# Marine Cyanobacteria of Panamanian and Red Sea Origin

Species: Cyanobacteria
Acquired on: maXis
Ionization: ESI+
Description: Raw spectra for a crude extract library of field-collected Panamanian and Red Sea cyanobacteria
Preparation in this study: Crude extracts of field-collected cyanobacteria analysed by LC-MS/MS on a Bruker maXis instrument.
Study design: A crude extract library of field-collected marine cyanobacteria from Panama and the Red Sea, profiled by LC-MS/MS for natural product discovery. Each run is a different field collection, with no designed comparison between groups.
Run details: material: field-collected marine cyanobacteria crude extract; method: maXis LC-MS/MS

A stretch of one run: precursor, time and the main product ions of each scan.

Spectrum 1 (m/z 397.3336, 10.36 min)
282.276 999
229.041 426
285.309 280
214.140 271
105.070 262
395.308 169

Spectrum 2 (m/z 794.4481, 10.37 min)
712.512 999
713.520 531
794.438 313
792.438 269
714.519 179
184.073 174
684.483 100
373.276 77
792.510 59
349.271 57
570.387 55
333.209 52
656.452 49
143.019 49
715.526 46
685.482 44
347.239 44
599.415 43

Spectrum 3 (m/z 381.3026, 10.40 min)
100.077 999
381.299 552
338.347 152
101.080 133
366.333 106
284.292 99
341.291 88
157.001 80
117.069 77
171.121 58
347.330 55

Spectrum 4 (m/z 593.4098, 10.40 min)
307.280 999
306.278 879
593.402 225
591.355 220
308.284 214
590.439 144
284.298 135
322.160 88
309.159 76
447.196 68
161.137 65
479.230 64
285.301 62
591.455 57
313.295 54
311.176 51
291.204 48
591.161 46

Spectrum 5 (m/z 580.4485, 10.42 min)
185.154 999
580.442 494
186.157 107
427.266 74
284.292 67
311.298 53
578.883 44
184.019 43
578.430 40

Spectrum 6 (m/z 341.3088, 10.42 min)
284.295 999
285.298 174
321.282 111
303.269 83
111.119 61
102.094 50
323.214 47
339.234 45
312.275 44

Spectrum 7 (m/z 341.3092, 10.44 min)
284.296 999
285.296 140
267.045 58
105.068 51
97.100 50
151.148 49
170.157 49
308.237 49
109.100 47
102.099 45

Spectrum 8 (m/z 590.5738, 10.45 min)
306.277 999
307.280 200
284.294 195
587.443 158
310.314 72
308.291 47

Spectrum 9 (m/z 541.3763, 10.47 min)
541.371 999
538.334 103
539.360 103
284.297 58
137.104 52
455.256 47
355.221 43
539.249 39
383.225 37
278.158 36
236.130 35
265.273 35
242.143 34
411.227 34
497.400 34
253.137 33
481.246 31
526.406 31
208.110 30
539.301 30
357.219 29
387.249 29

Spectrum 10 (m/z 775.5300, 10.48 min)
775.519 999
385.239 221
413.269 197
184.073 181
489.354 157
773.463 137
308.186 122
713.531 95
479.220 94
771.465 90
413.377 87
184.138 85
773.545 85
654.479 81
598.940 79
401.241 77
341.171 75
595.945 75
131.085 73
537.343 73
345.191 69
410.320 66

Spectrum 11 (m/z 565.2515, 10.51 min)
503.246 999
420.232 909
537.249 720
521.255 655
504.251 504
561.866 399
493.265 369
284.294 315
562.371 252
347.243 235
492.216 222
522.258 218
475.252 214
390.229 208
421.237 208
505.259 208
505.224 204
491.228 197
95.084 193
563.356 191
476.251 185
313.276 178

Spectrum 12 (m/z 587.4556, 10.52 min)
587.449 999
585.484 101
584.403 58
585.445 54
385.239 53
540.335 50
222.048 47
585.394 47
131.085 46
231.136 46
427.160 44
350.192 41
97.100 33
223.099 32
568.412 29

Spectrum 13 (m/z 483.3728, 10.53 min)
385.236 999
483.369 314
386.235 167
387.255 121
211.093 118
481.260 97
481.348 93
232.141 82
151.080 77
463.335 75
168.071 71
123.097 65
480.389 61
227.116 57
287.129 57
481.395 53
438.322 52

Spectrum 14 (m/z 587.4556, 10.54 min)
587.448 999
585.395 78
308.237 33
585.461 29
571.281 28
103.031 27
584.427 27
469.445 26
233.111 26
313.138 26
163.036 26
247.169 26
281.140 25
159.120 22
166.051 20
109.063 20
570.438 20
121.099 19
135.091 18
173.129 18

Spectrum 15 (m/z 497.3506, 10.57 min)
497.346 999
494.301 65
282.283 62
455.343 59
449.317 53
364.249 52
495.343 50
494.462 49

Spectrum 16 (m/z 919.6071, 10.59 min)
919.596 999
917.587 223
559.357 117
558.376 86
573.232 80
145.107 73
862.577 73
313.345 71
122.075 66
203.113 62
385.247 61
554.341 61
561.388 57
556.437 52
555.426 50
311.292 49
323.096 47
843.533 47
904.538 47

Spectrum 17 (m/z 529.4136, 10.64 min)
529.409 999
509.379 31
299.205 27
411.663 27
443.764 26
301.217 25
526.370 22
261.221 21
105.079 20
491.309 19

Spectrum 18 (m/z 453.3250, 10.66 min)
453.319 999
451.294 68
171.118 43
299.239 39
451.219 39
345.159 36
297.219 35
435.222 33
451.412 33
311.295 30
374.975 29
405.208 29
123.120 28
209.139 28
112.074 27
385.229 27
303.136 27
173.099 26
121.103 25
199.146 21

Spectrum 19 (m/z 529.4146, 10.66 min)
529.407 999
527.292 125
509.365 85
301.217 73
527.342 70
273.250 69
159.114 68
478.765 68
267.131 62
527.381 55
261.223 49

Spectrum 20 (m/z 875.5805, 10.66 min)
875.568 999
873.556 171
515.304 102
183.120 90
513.352 80
859.531 66
129.097 64
398.395 59
412.151 58
250.105 57
385.231 50
873.689 47
512.383 45
312.308 44
511.376 39

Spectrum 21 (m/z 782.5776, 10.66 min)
184.073 999
782.570 372
421.335 282
385.233 139
420.353 113
311.291 106
422.347 95
201.090 85
779.593 82
185.079 75
361.160 75
177.091 72
153.090 69
183.098 69
766.555 69
369.141 67
433.202 65
328.745 64
419.319 56
280.268 54
424.355 54
563.353 53

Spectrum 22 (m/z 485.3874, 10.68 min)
485.382 999
385.235 381
386.230 74
483.378 66
483.312 61
126.065 60
107.090 59
122.094 56
199.103 54
447.207 45
103.074 40
387.226 39

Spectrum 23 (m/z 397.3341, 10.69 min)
397.331 999
310.307 298
395.358 81
338.348 77
202.188 59
185.133 54
161.928 54
149.131 51
199.151 42
252.191 42
336.364 42
173.129 39
311.316 38

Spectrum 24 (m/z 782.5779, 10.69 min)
184.073 999
782.566 477
385.237 109
779.480 85
779.564 75
417.294 74
421.340 74
185.073 70
422.346 69
135.164 68
530.362 61
239.182 60
107.085 59
273.108 59
386.950 57
275.185 55
309.277 52
125.002 51
439.320 45
420.258 44
453.331 44
419.347 41

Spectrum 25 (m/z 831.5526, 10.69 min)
831.542 999
471.303 197
184.072 164
467.330 143
385.233 134
386.236 122
829.512 106
469.351 101
699.913 91
313.288 88
397.291 83
679.331 77
251.112 76
236.056 73
430.371 72
828.606 66
829.340 50
465.330 49
603.458 49
218.066 48
829.442 48

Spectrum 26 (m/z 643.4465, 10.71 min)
643.439 999
385.230 176
640.487 113
473.275 102
565.472 93
201.166 85
641.291 84
641.377 83
474.388 79
627.468 76
624.462 74
201.132 71
518.498 71
219.111 69
472.273 68
449.466 67
641.500 64
641.426 61
281.122 58
285.164 55
541.414 55
641.328 53

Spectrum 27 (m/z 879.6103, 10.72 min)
879.604 999
877.570 321
453.321 151
876.665 101
876.557 98
229.147 81
312.302 81
189.233 75
317.187 72
641.237 70
311.297 68
219.131 65
875.531 64
522.354 61
243.100 56
313.273 54
299.064 53
385.246 53
515.183 50

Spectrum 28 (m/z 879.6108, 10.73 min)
879.600 999
877.589 188
397.328 133
453.316 121
184.073 106
519.386 94
367.226 76
285.138 74
401.150 70
557.297 70
121.098 69
359.140 69
391.177 68
523.366 63
311.300 62
179.137 53
511.359 53
876.507 51
312.296 48

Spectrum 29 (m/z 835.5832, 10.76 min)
835.571 999
184.072 313
385.233 263
833.563 251
832.543 110
831.529 100
476.208 86
475.385 84
211.009 80
398.374 78
472.331 72
471.321 71
475.309 71
789.976 71
181.095 62
475.202 57
201.165 56
386.235 56
203.123 54
802.531 54
453.325 52

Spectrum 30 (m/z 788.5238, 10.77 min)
712.515 999
362.230 620
788.514 553
184.076 463
713.511 320
135.083 151
425.214 146
311.290 141
494.310 136
147.124 128
185.085 123
435.253 123
598.409 123
784.548 120
785.597 118
430.416 106
479.242 106
508.870 106
786.438 106
740.415 101
560.941 100
436.274 98

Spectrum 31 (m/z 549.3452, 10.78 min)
549.339 999
547.433 227
377.187 127
185.080 113
197.082 95
161.059 92
225.077 87
264.269 85
263.124 84
547.356 77
207.063 72
437.215 71
105.071 68
207.019 65
199.149 64
155.954 62
379.274 62
532.477 62
119.085 61
230.154 61
133.101 59
179.071 56

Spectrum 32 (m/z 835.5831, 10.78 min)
835.573 999
833.558 244
385.234 95
475.206 76
473.347 71
184.131 65
832.501 65
305.147 60
184.072 49
832.568 49
173.125 45
181.050 44
831.527 44
832.463 44
149.098 42
275.128 39
251.150 35
402.236 35
502.354 34
795.532 34
313.270 34
469.341 33

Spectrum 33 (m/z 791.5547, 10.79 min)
712.511 999
791.549 505
713.514 489
362.232 332
263.187 109
789.518 105
714.523 103
788.523 89
363.236 77
788.549 74
598.408 69
666.465 66
787.513 63
264.195 56
670.981 51
656.438 50
657.446 49
334.192 48
431.310 47
432.380 47
397.318 46
373.265 43

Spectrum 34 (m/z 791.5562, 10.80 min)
712.514 999
713.518 683
791.551 580
362.230 246
714.520 153
263.189 134
373.269 119
374.273 87
220.131 75
363.231 62
789.471 60
788.529 57
788.585 57
787.601 55
425.209 51
667.462 49
789.526 48
666.467 46
788.440 45
334.191 44
264.189 43
362.295 43

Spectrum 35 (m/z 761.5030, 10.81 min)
399.251 999
385.234 887
759.567 447
684.483 306
400.250 303
184.074 256
397.324 205
386.238 187
685.483 177
403.324 154
353.259 115
165.120 107
758.549 107
167.108 105
518.313 102
233.163 91
405.190 87
759.506 87
504.265 83
758.510 80
107.085 78
145.102 64

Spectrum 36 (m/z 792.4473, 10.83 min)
712.513 999
713.516 498
792.438 475
362.231 311
714.516 169
263.185 130
373.271 94
363.233 86
656.452 65
184.075 61
598.405 61
347.244 54
666.465 48
374.272 42
657.466 41

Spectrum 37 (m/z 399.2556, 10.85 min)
399.251 999
397.328 133
161.130 93
339.311 64
143.116 48
301.179 42
336.359 39
287.117 36

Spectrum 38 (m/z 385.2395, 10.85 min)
385.235 999
127.087 450
107.090 65
296.339 65
277.242 61
98.061 52
195.150 44
383.338 44
383.280 43

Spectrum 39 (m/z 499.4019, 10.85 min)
499.401 999
399.251 177
497.329 155
497.263 112
400.272 98
401.254 87
239.091 74
413.448 74
496.338 64
161.093 56

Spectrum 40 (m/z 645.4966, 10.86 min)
645.492 999
626.477 193
542.423 124
627.480 120
642.425 92
628.492 91
643.373 82
515.379 66
473.377 61
388.324 60
475.382 59
634.457 55
213.158 54
468.287 53
149.065 52
293.262 52
643.442 52
543.414 51
118.085 50
168.144 49
192.158 48
452.372 48

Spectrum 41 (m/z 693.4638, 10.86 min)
693.458 999
425.217 308
437.287 208
691.459 175
690.475 157
311.289 149
426.213 128
689.524 89
251.065 85
439.746 83
116.071 82
441.280 81
438.285 78
279.146 77
312.300 77
343.250 77
691.334 74
385.244 71
249.142 68
439.248 68
287.020 67
567.572 64

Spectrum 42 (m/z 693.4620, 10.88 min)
693.458 999
425.215 247
691.450 223
311.296 150
437.286 131
184.073 121
169.048 116
690.522 110
438.310 106
691.518 106
224.156 93
111.119 90
547.391 85
313.278 80
590.366 73
103.976 70
691.356 70
63.068 69
199.134 68
385.231 67
95.049 55
201.087 54

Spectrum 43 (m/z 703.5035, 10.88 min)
703.497 999
184.073 171
357.180 100
701.414 98
699.587 88
701.462 85
313.272 84
626.479 81
313.165 74
117.073 72
701.511 72
155.111 69
136.123 66
425.120 66
608.469 66
179.134 65
153.089 64
375.962 64
453.279 64
580.286 64
407.281 52
149.094 51

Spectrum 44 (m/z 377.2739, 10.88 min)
149.023 999
261.146 119
144.098 69
150.027 62
167.041 62
247.134 55
280.177 55
97.097 48
113.133 43

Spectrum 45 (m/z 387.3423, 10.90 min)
127.087 999
387.339 607
385.234 142
98.059 118
128.090 76
191.178 55
121.101 45
247.241 44
367.344 41

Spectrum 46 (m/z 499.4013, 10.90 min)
499.396 999
399.253 110
400.260 70
497.325 43
191.154 37
485.388 26
143.114 25
497.253 25
339.264 25
496.372 25
369.238 23
465.387 23

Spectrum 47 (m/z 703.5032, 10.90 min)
703.496 999
184.074 215
701.412 105
701.461 85
155.107 74
95.085 71
400.254 58
180.062 52
233.171 52
684.416 52
453.159 52
701.376 52
290.222 50
268.119 48
701.550 48
357.170 43
325.155 37
327.184 36
311.275 35
399.248 35
685.495 35

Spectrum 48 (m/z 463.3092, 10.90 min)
463.303 999
461.315 130
348.071 80
131.034 77
145.102 70
122.094 66

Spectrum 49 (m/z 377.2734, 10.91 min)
149.023 999
167.031 138
261.144 134
150.027 122
265.145 70
247.134 57
279.157 54
375.278 52
113.135 52
121.032 50
151.032 49

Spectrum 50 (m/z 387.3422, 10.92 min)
127.087 999
387.339 699
98.060 145
128.089 126
385.235 63

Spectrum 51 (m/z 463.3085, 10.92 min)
463.307 999
351.167 95
423.355 91
180.118 78
120.092 77
156.036 77
105.075 75
141.075 75
181.074 74
443.380 65
242.212 59
270.246 59
225.004 54
460.384 54
444.400 50

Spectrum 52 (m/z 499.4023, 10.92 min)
499.396 999
399.255 116
400.253 96
122.097 58
497.332 57
339.264 44
165.069 35
171.102 35
400.039 33
301.216 24
497.439 23

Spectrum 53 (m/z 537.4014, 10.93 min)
537.394 999
535.389 119
219.998 82
185.147 81
534.417 79
534.709 78
425.213 77
535.422 70
121.102 69
535.331 68
534.468 61
520.435 51

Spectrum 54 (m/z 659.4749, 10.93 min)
659.469 999
657.457 110
313.281 80
657.352 70
657.510 62
314.187 56
113.061 55
265.222 54
585.472 54
655.905 54
201.166 53
611.347 53
643.483 53
349.195 50
439.219 47
277.220 46
109.063 43
271.173 42
655.450 41
217.124 40
314.277 40
611.392 38

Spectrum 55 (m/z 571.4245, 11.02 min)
571.417 999
569.326 135
373.234 82
253.077 73
415.804 68
551.435 66
234.190 62
273.151 61
203.121 60
187.150 59
427.311 52
568.352 49
163.115 45
569.251 43
133.080 40

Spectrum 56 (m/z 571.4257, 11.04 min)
571.418 999
569.316 213
172.958 96
287.140 83
569.411 82
227.200 72
95.085 68
105.071 67
259.163 59
207.071 57
137.060 56
494.364 52
209.078 51
238.142 51
147.115 50
282.275 48
196.118 45
399.255 44
483.730 44
153.096 43
179.102 43
253.070 42

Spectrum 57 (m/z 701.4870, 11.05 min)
701.483 999
268.157 136
107.081 132
699.458 129
184.074 119
698.589 115
391.114 112
154.125 98
464.319 95
311.303 87
425.108 84
438.180 83
118.085 79
121.106 78
147.095 78
699.538 78
699.894 78
296.259 75
381.344 66
185.077 63
698.494 61
624.444 57

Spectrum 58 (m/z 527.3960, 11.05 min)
527.390 999
525.324 130
525.388 123
135.081 112
511.427 94
271.114 87
313.276 85
525.289 84
177.173 71
511.388 71
512.375 58
137.060 55
183.065 52
225.152 52
315.178 52
264.117 51
510.402 50

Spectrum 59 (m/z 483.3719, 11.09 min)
483.365 999
481.269 98
109.099 83
121.109 75
147.117 68
449.444 67
159.115 66
450.435 62
272.100 55
323.336 54
431.429 53
467.372 52
409.395 46
481.356 46
205.194 46
395.746 45
344.223 43
131.046 40
271.209 39
385.292 39
253.251 37
149.060 36

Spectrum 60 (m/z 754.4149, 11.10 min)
268.155 999
751.540 616
184.072 560
250.151 500
266.142 472
700.486 460
752.573 427
752.668 427
383.212 388
592.361 366
105.078 350
269.154 350
752.414 350
452.179 344
752.456 344
191.114 327
436.390 322
232.106 316
474.162 316
673.460 316
594.328 311
750.512 305

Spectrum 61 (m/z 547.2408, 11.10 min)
519.245 999
432.229 786
461.227 765
311.289 758
520.243 715
316.174 659
544.454 645
293.174 638
275.195 623
458.231 616
137.061 595
165.060 560
293.206 552
544.375 510
460.226 496
532.462 489
545.384 475
184.067 446
487.211 439
175.079 432
161.132 404
266.136 404

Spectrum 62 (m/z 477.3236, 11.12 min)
477.318 999
311.293 168
415.321 72
91.056 55
130.030 49
153.050 47
197.084 45
340.268 43
312.307 39
171.070 38
475.366 38
432.357 36

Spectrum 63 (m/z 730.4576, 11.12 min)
730.453 999
184.073 898
260.165 192
233.150 179
671.431 176
670.434 172
306.166 157
430.200 143
672.446 135
300.158 133
346.169 133
254.154 125
388.173 113
287.165 107
695.508 103
728.521 103
610.401 101
727.433 99
328.146 95
403.243 95
478.320 95
560.327 92
